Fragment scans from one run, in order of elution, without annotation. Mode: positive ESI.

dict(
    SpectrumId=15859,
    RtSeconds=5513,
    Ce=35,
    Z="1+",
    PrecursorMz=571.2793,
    peak_list=[(166.092, 91), (251.191, 337), (286.167, 140), (338.204, 88), (373.249, 59), (401.222, 182), (458.299, 125), (486.255, 1000), (552.503, 187), (553.512, 35)]
)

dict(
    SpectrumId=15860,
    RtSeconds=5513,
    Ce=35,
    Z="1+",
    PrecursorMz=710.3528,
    peak_list=[(286.112, 48), (312.188, 96), (597.280, 1000)]
)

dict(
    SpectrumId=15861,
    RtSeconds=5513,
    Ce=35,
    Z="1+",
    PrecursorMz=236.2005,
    peak_list=[(80.926, 73), (83.931, 33), (85.914, 149), (92.984, 61), (94.870, 268), (104.946, 102), (109.017, 89), (111.885, 143), (133.041, 221), (150.962, 1000)]
)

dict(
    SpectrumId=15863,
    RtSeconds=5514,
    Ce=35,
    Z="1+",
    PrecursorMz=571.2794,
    peak_list=[(166.130, 84), (251.216, 318), (286.143, 154), (338.197, 125), (373.219, 66), (401.249, 162), (458.298, 94), (486.340, 1000), (552.450, 149), (553.527, 48)]
)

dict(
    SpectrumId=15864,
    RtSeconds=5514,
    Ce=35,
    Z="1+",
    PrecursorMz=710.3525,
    peak_list=[(286.259, 49), (312.269, 107), (596.728, 88), (597.358, 1000)]
)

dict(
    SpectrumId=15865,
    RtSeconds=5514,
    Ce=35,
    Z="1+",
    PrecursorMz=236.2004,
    peak_list=[(85.999, 166), (90.932, 56), (94.952, 271), (104.928, 78), (108.977, 79), (111.973, 154), (123.074, 72), (133.038, 168), (151.056, 1000), (182.220, 93)]
)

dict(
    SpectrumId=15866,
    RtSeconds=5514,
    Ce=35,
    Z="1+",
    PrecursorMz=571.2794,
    peak_list=[(251.231, 83), (252.266, 91), (312.205, 148), (366.303, 84), (403.280, 114), (460.297, 1000), (470.288, 97), (486.213, 88), (487.298, 494), (488.290, 751)]
)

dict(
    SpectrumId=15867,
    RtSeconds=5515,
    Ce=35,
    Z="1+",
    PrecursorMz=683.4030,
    peak_list=[(229.063, 108), (342.238, 484), (343.287, 1000), (344.174, 329), (572.168, 331), (578.249, 52), (597.170, 104), (598.234, 275), (630.734, 49), (640.130, 58)]
)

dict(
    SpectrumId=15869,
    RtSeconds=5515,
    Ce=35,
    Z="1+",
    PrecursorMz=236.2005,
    peak_list=[(80.967, 80), (86.019, 213), (93.006, 72), (94.995, 278), (104.860, 86), (108.924, 160), (112.034, 151), (123.044, 67), (133.018, 142), (150.997, 1000)]
)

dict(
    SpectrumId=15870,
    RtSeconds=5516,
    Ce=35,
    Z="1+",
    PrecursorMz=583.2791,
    peak_list=[(237.254, 294), (272.242, 65), (324.201, 57), (376.262, 68), (399.319, 107), (427.204, 256), (435.305, 47), (470.370, 92), (498.281, 1000), (512.244, 605)]
)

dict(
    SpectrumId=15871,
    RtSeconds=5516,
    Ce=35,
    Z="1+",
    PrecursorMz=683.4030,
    peak_list=[(342.273, 222), (343.221, 1000), (344.354, 480), (401.133, 195), (414.304, 133), (493.255, 198), (523.459, 78), (572.336, 374), (655.473, 114), (667.569, 157)]
)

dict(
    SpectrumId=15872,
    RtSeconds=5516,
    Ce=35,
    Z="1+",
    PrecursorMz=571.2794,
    peak_list=[(251.284, 72), (312.204, 131), (366.231, 82), (402.046, 54), (403.259, 103), (460.281, 1000), (470.256, 95), (486.464, 77), (487.309, 255), (488.275, 664)]
)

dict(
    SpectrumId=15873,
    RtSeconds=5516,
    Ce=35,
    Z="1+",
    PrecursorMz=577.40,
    peak_list=[(236.278, 314), (342.230, 1000), (463.331, 58), (491.277, 39)]
)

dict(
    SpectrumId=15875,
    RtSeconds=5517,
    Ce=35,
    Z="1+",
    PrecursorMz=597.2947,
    peak_list=[(227.080, 111), (260.234, 67), (286.208, 227), (312.191, 400), (338.271, 76), (427.207, 86), (484.299, 194), (485.403, 66), (512.252, 1000), (513.309, 260)]
)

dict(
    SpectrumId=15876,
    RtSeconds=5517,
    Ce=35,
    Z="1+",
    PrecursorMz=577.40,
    peak_list=[(228.975, 36), (236.183, 286), (342.210, 1000), (462.203, 38)]
)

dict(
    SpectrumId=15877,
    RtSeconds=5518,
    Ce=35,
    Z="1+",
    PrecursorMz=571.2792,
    peak_list=[(252.155, 61), (312.284, 139), (366.194, 88), (375.267, 52), (403.197, 89), (460.251, 1000), (470.261, 118), (486.309, 51), (487.259, 271), (488.246, 653)]
)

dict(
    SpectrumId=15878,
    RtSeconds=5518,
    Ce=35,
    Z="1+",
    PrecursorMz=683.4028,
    peak_list=[(231.234, 132), (332.295, 141), (342.272, 750), (343.281, 1000), (344.395, 731), (353.981, 260), (598.169, 243), (655.324, 167), (663.287, 204), (667.876, 266)]
)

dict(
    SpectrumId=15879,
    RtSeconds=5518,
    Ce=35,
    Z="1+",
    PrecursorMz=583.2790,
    peak_list=[(166.000, 61), (237.076, 392), (390.045, 58), (399.215, 114), (427.229, 183), (435.404, 68), (484.321, 91), (498.355, 1000), (512.345, 758), (568.496, 53)]
)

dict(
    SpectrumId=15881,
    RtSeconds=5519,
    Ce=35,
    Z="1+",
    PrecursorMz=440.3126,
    peak_list=[(379.167, 30), (397.229, 281), (422.171, 1000)]
)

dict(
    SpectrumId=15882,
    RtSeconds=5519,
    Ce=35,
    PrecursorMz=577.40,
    peak_list=[(229.146, 36), (236.265, 303), (342.221, 1000), (463.453, 31)]
)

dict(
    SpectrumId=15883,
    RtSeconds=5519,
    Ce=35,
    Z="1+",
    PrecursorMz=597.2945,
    peak_list=[(260.256, 69), (286.135, 205), (312.212, 307), (313.269, 106), (399.329, 86), (427.234, 70), (484.237, 224), (485.374, 74), (512.233, 1000), (513.275, 361)]
)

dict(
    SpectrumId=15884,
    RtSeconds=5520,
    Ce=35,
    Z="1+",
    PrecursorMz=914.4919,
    peak_list=[(290.126, 508), (526.686, 520), (571.342, 343), (611.346, 516), (629.435, 1000), (653.525, 342), (658.990, 379), (675.183, 744), (828.776, 368), (885.502, 796)]
)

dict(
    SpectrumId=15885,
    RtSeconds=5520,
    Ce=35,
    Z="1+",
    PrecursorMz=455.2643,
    peak_list=[(342.241, 1000)]
)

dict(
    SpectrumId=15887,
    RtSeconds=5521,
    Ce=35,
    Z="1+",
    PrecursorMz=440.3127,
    peak_list=[(379.217, 47), (397.175, 345), (422.249, 1000)]
)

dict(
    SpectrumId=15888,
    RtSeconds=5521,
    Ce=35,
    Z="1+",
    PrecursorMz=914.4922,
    peak_list=[(569.594, 203), (654.614, 288), (658.224, 792), (663.252, 400), (721.689, 476), (741.825, 146), (810.752, 1000), (811.489, 334), (828.673, 227), (896.192, 804)]
)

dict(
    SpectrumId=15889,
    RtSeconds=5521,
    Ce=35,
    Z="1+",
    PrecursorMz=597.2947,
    peak_list=[(227.103, 76), (260.106, 66), (286.268, 170), (287.323, 69), (312.204, 258), (313.344, 76), (399.251, 62), (484.265, 151), (512.241, 1000), (513.338, 361)]
)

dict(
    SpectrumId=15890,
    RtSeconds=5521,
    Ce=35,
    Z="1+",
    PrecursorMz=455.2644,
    peak_list=[(342.244, 1000)]
)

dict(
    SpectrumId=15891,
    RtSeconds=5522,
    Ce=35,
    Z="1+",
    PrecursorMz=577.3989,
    peak_list=[(236.276, 338), (342.269, 1000), (343.390, 181), (560.433, 30)]
)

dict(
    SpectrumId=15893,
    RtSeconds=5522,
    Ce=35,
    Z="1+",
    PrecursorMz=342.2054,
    peak_list=[(229.158, 1000)]
)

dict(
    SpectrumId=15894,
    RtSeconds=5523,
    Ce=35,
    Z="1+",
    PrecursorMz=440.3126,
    peak_list=[(397.186, 336), (421.603, 70), (422.265, 1000)]
)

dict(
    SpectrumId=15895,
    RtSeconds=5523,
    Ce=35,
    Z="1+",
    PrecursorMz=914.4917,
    peak_list=[(569.408, 1000), (573.257, 577), (670.125, 659), (679.437, 704), (764.956, 957), (774.661, 843), (782.929, 669), (795.456, 469), (868.728, 986), (896.074, 469)]
)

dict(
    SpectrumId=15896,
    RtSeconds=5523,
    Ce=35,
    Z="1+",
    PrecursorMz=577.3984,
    peak_list=[(229.140, 31), (236.227, 373), (237.270, 77), (342.246, 1000), (343.316, 314), (464.531, 31)]
)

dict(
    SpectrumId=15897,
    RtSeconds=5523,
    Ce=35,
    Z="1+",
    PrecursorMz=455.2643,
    peak_list=[(342.215, 1000)]
)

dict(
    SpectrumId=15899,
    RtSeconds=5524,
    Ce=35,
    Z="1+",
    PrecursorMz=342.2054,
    peak_list=[(229.091, 1000)]
)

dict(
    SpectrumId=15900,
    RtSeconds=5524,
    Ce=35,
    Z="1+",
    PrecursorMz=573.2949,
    peak_list=[(312.267, 124), (366.203, 98), (375.165, 58), (403.172, 87), (404.219, 55), (460.267, 1000), (461.263, 309), (470.249, 89), (488.267, 620), (489.324, 197)]
)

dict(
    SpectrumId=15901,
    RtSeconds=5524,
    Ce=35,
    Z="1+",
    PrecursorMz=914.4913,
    peak_list=[(424.225, 907), (435.821, 457), (471.027, 634), (615.679, 854), (630.559, 430), (698.222, 427), (800.533, 369), (837.732, 1000), (896.551, 351), (897.395, 281)]
)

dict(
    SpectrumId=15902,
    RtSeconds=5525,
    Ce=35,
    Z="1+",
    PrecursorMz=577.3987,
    peak_list=[(229.149, 60), (236.198, 382), (237.223, 66), (342.252, 1000), (343.335, 289), (491.385, 46)]
)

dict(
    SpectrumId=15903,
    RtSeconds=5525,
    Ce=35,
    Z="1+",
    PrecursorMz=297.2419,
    peak_list=[(261.240, 42), (279.187, 1000)]
)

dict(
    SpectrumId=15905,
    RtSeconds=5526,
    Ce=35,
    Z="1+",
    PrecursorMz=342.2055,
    peak_list=[(229.109, 1000)]
)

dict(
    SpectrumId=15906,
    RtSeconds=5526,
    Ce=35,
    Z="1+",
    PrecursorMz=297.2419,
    peak_list=[(261.189, 57), (279.205, 1000)]
)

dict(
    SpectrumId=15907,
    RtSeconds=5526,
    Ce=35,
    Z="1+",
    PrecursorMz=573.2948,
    peak_list=[(312.242, 146), (366.248, 87), (375.181, 72), (403.261, 111), (460.294, 1000), (461.295, 425), (470.365, 119), (471.234, 40), (488.228, 659), (489.274, 254)]
)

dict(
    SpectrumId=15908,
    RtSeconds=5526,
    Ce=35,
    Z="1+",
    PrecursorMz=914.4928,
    peak_list=[(278.916, 137), (375.367, 579), (474.542, 626), (498.467, 485), (613.221, 795), (733.382, 343), (830.514, 423), (853.542, 1000), (871.787, 532), (884.252, 595)]
)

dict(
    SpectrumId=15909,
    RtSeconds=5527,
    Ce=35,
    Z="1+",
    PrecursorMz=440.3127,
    peak_list=[(397.178, 228), (398.272, 54), (422.213, 1000), (423.271, 166)]
)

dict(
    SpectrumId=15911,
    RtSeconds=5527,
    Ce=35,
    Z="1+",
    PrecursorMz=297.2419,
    peak_list=[(261.263, 47), (279.202, 1000)]
)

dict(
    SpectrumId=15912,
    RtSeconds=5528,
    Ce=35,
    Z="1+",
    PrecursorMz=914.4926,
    peak_list=[(409.318, 308), (453.143, 169), (485.408, 186), (544.217, 231), (611.302, 1000), (717.570, 353), (767.212, 210), (793.336, 326), (871.511, 231), (897.408, 405)]
)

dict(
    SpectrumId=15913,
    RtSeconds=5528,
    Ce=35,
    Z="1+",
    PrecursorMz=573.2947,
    peak_list=[(312.160, 130), (366.232, 106), (367.186, 49), (375.216, 57), (403.212, 140), (460.301, 1000), (461.388, 305), (470.201, 120), (488.244, 638), (489.285, 223)]
)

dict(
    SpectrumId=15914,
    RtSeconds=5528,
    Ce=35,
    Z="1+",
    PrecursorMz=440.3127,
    peak_list=[(397.201, 260), (398.287, 107), (422.225, 1000), (423.205, 478)]
)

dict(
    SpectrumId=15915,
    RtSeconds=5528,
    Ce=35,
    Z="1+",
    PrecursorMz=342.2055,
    peak_list=[(229.123, 391), (230.098, 1000), (231.184, 333)]
)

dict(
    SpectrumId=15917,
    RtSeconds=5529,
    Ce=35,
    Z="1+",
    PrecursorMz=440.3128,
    peak_list=[(379.269, 32), (397.191, 282), (398.320, 81), (422.209, 1000), (423.214, 241)]
)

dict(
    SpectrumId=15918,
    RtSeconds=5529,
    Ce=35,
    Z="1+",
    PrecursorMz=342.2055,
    peak_list=[(229.108, 350), (230.091, 1000), (231.177, 786)]
)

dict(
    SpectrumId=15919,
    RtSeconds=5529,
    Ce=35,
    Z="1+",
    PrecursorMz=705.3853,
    peak_list=[(364.240, 1000), (613.047, 48), (687.746, 40)]
)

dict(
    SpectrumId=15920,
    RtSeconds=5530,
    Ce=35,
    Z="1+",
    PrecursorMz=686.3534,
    peak_list=[(342.289, 47), (343.302, 112), (344.250, 70), (573.327, 1000)]
)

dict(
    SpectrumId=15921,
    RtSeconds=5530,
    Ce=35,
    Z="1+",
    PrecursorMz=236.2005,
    peak_list=[(86.009, 246), (86.992, 101), (94.927, 234), (95.894, 190), (112.018, 219), (112.973, 89), (133.003, 85), (134.055, 190), (150.996, 442), (152.067, 1000)]
)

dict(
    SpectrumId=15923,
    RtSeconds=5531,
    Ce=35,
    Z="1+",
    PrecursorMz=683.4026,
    peak_list=[(229.120, 66), (342.229, 1000)]
)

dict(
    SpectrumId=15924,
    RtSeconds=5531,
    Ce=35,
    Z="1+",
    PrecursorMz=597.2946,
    peak_list=[(227.083, 64), (286.211, 130), (312.152, 239), (338.169, 39), (390.295, 50), (427.323, 77), (484.369, 96), (494.232, 37), (512.339, 1000)]
)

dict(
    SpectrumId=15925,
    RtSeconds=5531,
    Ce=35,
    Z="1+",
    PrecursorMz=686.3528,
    peak_list=[(342.308, 67), (344.344, 48), (573.323, 1000)]
)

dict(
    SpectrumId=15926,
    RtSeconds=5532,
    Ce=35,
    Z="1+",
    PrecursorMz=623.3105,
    peak_list=[(227.113, 220), (312.214, 812), (338.150, 36), (390.363, 38), (416.233, 34), (425.255, 65), (435.284, 33), (453.125, 94), (510.334, 173), (538.266, 1000)]
)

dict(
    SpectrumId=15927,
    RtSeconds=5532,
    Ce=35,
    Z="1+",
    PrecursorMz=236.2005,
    peak_list=[(85.929, 229), (87.051, 102), (94.890, 207), (95.963, 110), (105.088, 86), (111.960, 195), (132.972, 144), (134.012, 204), (150.993, 741), (152.018, 1000)]
)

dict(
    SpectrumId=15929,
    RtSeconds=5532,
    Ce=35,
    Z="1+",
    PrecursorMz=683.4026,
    peak_list=[(229.142, 73), (342.230, 1000)]
)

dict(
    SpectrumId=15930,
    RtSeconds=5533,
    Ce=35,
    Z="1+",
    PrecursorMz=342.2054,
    peak_list=[(229.116, 579), (230.215, 1000)]
)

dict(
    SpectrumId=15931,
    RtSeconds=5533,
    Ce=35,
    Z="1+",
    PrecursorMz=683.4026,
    peak_list=[(342.312, 1000), (343.392, 468), (570.976, 46), (571.580, 60)]
)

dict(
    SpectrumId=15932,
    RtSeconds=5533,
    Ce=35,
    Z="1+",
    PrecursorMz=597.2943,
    peak_list=[(227.065, 42), (286.276, 126), (312.138, 172), (390.243, 31), (399.249, 31), (427.132, 77), (484.332, 112), (512.254, 1000)]
)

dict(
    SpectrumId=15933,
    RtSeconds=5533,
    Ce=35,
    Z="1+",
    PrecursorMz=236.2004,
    peak_list=[(85.926, 237), (87.000, 100), (94.905, 312), (95.973, 193), (108.916, 138), (112.002, 169), (133.121, 100), (133.988, 174), (150.963, 600), (152.024, 1000)]
)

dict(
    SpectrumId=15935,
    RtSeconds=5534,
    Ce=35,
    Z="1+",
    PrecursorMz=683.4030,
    peak_list=[(229.208, 71), (342.290, 1000)]
)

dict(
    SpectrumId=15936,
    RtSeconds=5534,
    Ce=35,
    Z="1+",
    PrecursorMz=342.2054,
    peak_list=[(229.084, 576), (230.120, 1000)]
)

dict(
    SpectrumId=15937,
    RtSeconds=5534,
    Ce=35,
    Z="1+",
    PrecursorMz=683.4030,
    peak_list=[(229.061, 75), (342.247, 1000), (343.330, 685)]
)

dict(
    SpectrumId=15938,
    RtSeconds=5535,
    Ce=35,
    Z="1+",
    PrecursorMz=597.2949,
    peak_list=[(286.303, 105), (312.296, 72), (390.326, 43), (427.188, 85), (484.281, 68), (512.338, 1000)]
)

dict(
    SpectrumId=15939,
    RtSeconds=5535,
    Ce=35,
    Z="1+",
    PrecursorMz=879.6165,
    peak_list=[(381.004, 63), (422.275, 81), (440.367, 1000), (505.491, 53), (568.507, 46), (765.052, 62), (781.746, 112), (794.354, 44), (836.532, 48), (861.501, 94)]
)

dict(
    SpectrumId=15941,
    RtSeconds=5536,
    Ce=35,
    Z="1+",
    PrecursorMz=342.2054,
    peak_list=[(229.085, 638), (230.217, 1000)]
)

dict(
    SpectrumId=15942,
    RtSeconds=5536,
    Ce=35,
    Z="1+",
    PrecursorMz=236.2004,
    peak_list=[(80.971, 88), (85.928, 225), (93.021, 89), (94.970, 347), (104.962, 86), (106.978, 66), (108.993, 72), (112.002, 127), (133.088, 204), (150.957, 1000)]
)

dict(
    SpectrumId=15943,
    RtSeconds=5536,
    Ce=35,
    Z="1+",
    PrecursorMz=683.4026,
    peak_list=[(229.035, 62), (342.236, 1000), (343.293, 645), (571.196, 66), (625.307, 45), (666.143, 49)]
)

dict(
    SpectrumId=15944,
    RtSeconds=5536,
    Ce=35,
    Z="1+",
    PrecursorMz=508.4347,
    peak_list=[(203.136, 721), (233.277, 340), (241.036, 356), (269.179, 712), (283.135, 584), (329.380, 804), (347.303, 746), (405.459, 516), (423.306, 429), (490.212, 1000)]
)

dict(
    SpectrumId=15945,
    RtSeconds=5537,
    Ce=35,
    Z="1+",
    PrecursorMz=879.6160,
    peak_list=[(283.093, 41), (397.227, 51), (422.219, 129), (440.332, 1000), (709.639, 80), (781.373, 189), (819.417, 43)]
)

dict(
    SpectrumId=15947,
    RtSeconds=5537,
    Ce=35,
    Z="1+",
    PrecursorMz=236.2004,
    peak_list=[(80.891, 63), (85.983, 224), (90.859, 56), (92.998, 83), (94.899, 273), (104.938, 79), (108.972, 115), (112.022, 162), (132.970, 178), (150.996, 1000)]
)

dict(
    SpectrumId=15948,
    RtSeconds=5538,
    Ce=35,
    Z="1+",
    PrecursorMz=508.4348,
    peak_list=[(157.035, 540), (180.984, 355), (233.275, 359), (249.209, 763), (255.117, 408), (297.194, 665), (323.328, 436), (347.296, 468), (353.308, 378), (490.316, 1000)]
)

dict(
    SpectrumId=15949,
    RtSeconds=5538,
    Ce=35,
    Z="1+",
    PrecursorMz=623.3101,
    peak_list=[(227.133, 86), (312.159, 419), (338.277, 33), (425.159, 33), (453.273, 99), (510.364, 203), (520.310, 49), (538.262, 1000), (605.400, 36)]
)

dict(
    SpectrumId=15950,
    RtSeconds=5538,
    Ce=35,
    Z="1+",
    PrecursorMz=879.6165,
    peak_list=[(397.228, 86), (422.278, 83), (439.701, 101), (440.327, 1000), (781.602, 76), (797.787, 119), (818.812, 75), (835.821, 45), (846.908, 105), (861.122, 133)]
)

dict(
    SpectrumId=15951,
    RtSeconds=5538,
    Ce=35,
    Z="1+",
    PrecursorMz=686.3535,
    peak_list=[(573.336, 1000)]
)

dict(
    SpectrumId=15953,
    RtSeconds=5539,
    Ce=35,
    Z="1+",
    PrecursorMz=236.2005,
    peak_list=[(80.987, 76), (82.932, 44), (90.969, 64), (92.968, 69), (94.976, 283), (105.045, 46), (109.009, 88), (111.894, 141), (133.032, 197), (150.976, 1000)]
)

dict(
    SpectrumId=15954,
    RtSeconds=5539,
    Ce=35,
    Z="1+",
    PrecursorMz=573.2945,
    peak_list=[(260.243, 36), (312.310, 114), (366.228, 90), (375.124, 68), (403.179, 106), (460.263, 1000), (461.308, 33), (470.287, 103), (488.286, 628)]
)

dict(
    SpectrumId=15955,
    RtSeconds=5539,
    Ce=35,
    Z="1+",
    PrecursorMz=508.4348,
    peak_list=[(221.156, 329), (231.242, 347), (241.127, 596), (255.212, 678), (269.134, 353), (297.327, 516), (329.286, 567), (347.358, 455), (367.320, 470), (490.320, 1000)]
)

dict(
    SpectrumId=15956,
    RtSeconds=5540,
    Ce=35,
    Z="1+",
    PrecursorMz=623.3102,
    peak_list=[(227.116, 109), (312.256, 387), (425.329, 44), (453.181, 100), (475.429, 32), (510.314, 254), (538.267, 1000)]
)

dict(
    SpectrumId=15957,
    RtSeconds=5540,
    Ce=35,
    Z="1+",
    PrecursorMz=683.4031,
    peak_list=[(342.292, 451), (343.373, 1000), (344.386, 375), (551.449, 58), (571.521, 200), (572.288, 310), (618.154, 71), (653.491, 55), (666.565, 100), (667.589, 182)]
)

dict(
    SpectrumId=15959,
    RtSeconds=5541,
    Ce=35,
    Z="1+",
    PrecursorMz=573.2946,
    peak_list=[(260.051, 38), (312.283, 112), (366.225, 100), (375.333, 53), (385.310, 42), (403.208, 147), (460.292, 1000), (461.448, 38), (470.258, 83), (488.294, 768)]
)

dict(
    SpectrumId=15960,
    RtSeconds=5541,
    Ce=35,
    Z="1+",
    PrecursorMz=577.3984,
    peak_list=[(229.091, 30), (236.249, 327), (342.237, 1000), (462.208, 36)]
)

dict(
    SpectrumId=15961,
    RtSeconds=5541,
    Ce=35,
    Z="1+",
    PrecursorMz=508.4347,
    peak_list=[(165.072, 531), (189.145, 500), (203.253, 414), (221.216, 427), (241.192, 806), (255.047, 1000), (269.107, 394), (351.432, 347), (368.040, 379), (429.352, 632)]
)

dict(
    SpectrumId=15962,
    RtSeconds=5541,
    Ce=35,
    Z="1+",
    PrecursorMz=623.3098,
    peak_list=[(227.073, 84), (312.218, 336), (313.267, 63), (425.321, 35), (453.228, 74), (454.201, 33), (510.287, 181), (511.402, 74), (538.317, 1000), (539.386, 392)]
)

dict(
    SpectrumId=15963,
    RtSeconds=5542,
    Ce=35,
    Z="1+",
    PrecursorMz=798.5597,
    peak_list=[(359.437, 59), (440.307, 79), (450.274, 56), (509.391, 64), (512.535, 57), (632.087, 149), (695.123, 72), (744.324, 51), (762.965, 73), (780.507, 1000)]
)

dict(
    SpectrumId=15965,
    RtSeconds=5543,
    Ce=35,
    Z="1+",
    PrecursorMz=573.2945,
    peak_list=[(312.174, 150), (366.215, 87), (375.187, 48), (403.146, 160), (460.281, 1000), (470.265, 110), (487.701, 152), (488.315, 669)]
)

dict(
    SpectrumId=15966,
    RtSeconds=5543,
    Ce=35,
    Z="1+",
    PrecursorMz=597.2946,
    peak_list=[(286.177, 66), (312.278, 57), (390.220, 42), (427.209, 65), (484.286, 57), (512.265, 1000), (513.334, 321)]
)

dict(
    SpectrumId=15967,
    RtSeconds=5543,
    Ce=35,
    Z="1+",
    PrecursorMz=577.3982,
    peak_list=[(236.281, 385), (293.196, 31), (342.230, 1000), (491.207, 72), (558.536, 106), (559.389, 50)]
)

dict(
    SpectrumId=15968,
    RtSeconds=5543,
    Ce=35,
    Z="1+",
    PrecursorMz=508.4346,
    peak_list=[(167.160, 338), (175.084, 569), (189.143, 357), (207.169, 325), (231.179, 485), (255.165, 473), (269.215, 435), (297.151, 439), (347.372, 1000), (491.553, 579)]
)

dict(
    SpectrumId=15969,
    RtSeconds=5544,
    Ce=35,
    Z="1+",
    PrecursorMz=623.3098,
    peak_list=[(227.057, 62), (228.108, 51), (312.163, 247), (313.233, 111), (453.074, 67), (454.188, 65), (510.413, 180), (511.309, 154), (538.258, 1000), (539.353, 736)]
)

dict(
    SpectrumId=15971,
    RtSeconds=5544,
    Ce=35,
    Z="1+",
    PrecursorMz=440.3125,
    peak_list=[(379.221, 42), (397.240, 381), (421.626, 97), (422.323, 1000)]
)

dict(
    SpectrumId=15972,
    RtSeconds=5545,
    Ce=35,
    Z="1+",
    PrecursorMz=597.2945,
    peak_list=[(286.185, 79), (312.164, 64), (390.283, 37), (427.185, 64), (484.252, 73), (512.258, 1000), (513.369, 328)]
)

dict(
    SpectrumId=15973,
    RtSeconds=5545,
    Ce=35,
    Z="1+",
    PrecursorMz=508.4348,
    peak_list=[(161.186, 670), (189.179, 540), (235.254, 549), (255.241, 664), (263.236, 772), (269.043, 716), (325.140, 676), (339.332, 911), (347.283, 1000), (491.994, 556)]
)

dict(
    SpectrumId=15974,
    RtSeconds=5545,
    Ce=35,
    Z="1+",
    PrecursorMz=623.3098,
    peak_list=[(227.067, 70), (312.204, 311), (313.268, 61), (390.294, 33), (425.238, 48), (453.206, 91), (510.307, 184), (511.440, 66), (538.307, 1000), (539.318, 418)]
)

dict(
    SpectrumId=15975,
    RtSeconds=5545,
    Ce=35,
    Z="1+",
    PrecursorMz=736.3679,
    peak_list=[(312.182, 57), (623.377, 1000)]
)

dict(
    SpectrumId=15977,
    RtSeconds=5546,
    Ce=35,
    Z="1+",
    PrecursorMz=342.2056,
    peak_list=[(229.093, 1000)]
)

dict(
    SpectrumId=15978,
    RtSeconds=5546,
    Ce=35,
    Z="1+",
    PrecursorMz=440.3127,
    peak_list=[(379.292, 51), (397.247, 328), (422.265, 1000)]
)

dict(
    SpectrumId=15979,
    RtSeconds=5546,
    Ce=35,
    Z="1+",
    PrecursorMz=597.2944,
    peak_list=[(286.210, 69), (312.241, 56), (390.273, 43), (427.133, 59), (484.266, 70), (512.253, 1000), (513.317, 315)]
)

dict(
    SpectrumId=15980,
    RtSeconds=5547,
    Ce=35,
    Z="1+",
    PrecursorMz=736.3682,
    peak_list=[(312.302, 54), (623.261, 1000)]
)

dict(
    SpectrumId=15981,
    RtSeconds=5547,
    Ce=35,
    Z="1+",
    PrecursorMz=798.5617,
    peak_list=[(399.447, 72), (440.308, 51), (486.335, 36), (501.545, 49), (560.376, 45), (630.557, 39), (667.484, 144), (731.022, 55), (764.461, 101), (780.319, 1000)]
)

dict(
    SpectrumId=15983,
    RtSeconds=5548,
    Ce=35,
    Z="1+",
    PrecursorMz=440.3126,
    peak_list=[(397.273, 264), (422.181, 1000)]
)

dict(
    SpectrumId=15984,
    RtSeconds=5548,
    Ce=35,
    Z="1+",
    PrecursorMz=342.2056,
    peak_list=[(229.122, 1000)]
)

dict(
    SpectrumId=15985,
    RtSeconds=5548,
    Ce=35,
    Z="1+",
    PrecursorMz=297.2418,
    peak_list=[(279.223, 1000)]
)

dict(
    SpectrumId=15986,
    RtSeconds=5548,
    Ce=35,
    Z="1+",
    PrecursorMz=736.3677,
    peak_list=[(623.314, 1000)]
)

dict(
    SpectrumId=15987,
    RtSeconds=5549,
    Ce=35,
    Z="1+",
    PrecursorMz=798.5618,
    peak_list=[(312.235, 66), (445.316, 38), (446.516, 35), (468.348, 58), (496.387, 58), (531.206, 98), (556.016, 79), (577.454, 37), (749.083, 55), (780.399, 1000)]
)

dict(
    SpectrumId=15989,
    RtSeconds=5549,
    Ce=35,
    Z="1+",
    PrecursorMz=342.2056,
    peak_list=[(229.076, 1000)]
)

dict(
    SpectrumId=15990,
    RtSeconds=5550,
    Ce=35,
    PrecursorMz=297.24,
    peak_list=[(261.244, 51), (279.177, 1000)]
)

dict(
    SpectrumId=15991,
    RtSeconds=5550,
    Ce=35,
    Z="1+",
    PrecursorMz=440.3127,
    peak_list=[(379.165, 51), (397.215, 294), (398.178, 134), (422.207, 1000), (423.295, 492)]
)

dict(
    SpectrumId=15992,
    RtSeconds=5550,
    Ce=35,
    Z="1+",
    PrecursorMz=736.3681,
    peak_list=[(623.291, 196), (624.304, 1000)]
)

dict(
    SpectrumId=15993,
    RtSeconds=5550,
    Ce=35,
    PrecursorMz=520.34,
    peak_list=[(184.079, 188), (502.427, 1000)]
)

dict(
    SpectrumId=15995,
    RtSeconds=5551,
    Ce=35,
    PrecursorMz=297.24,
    peak_list=[(261.269, 42), (279.290, 1000)]
)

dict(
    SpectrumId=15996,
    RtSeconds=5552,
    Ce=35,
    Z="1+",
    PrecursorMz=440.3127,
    peak_list=[(379.150, 37), (380.341, 36), (397.190, 232), (398.191, 196), (422.208, 1000), (423.291, 623)]
)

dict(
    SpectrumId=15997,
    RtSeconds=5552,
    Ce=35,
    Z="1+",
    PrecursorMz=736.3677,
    peak_list=[(312.244, 37), (623.435, 154), (624.292, 1000)]
)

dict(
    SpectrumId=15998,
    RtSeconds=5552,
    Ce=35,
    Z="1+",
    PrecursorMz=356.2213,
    peak_list=[(135.069, 398), (148.843, 63), (215.146, 371), (227.085, 36), (234.192, 1000), (255.098, 965), (257.178, 177), (265.210, 95), (283.174, 337), (338.195, 96)]
)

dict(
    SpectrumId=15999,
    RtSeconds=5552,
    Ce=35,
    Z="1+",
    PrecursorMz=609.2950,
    peak_list=[(298.136, 70), (312.137, 48), (453.277, 69), (496.229, 114), (510.315, 61), (523.739, 59), (524.361, 1000), (538.256, 200), (590.469, 38), (591.459, 71)]
)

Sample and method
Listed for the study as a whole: food metagenome, blank sample
Mass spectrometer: LTQ-FT (Thermo Fisher Scientific)
This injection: food: Pork sausage Vienna; organism: food metagenome
Title: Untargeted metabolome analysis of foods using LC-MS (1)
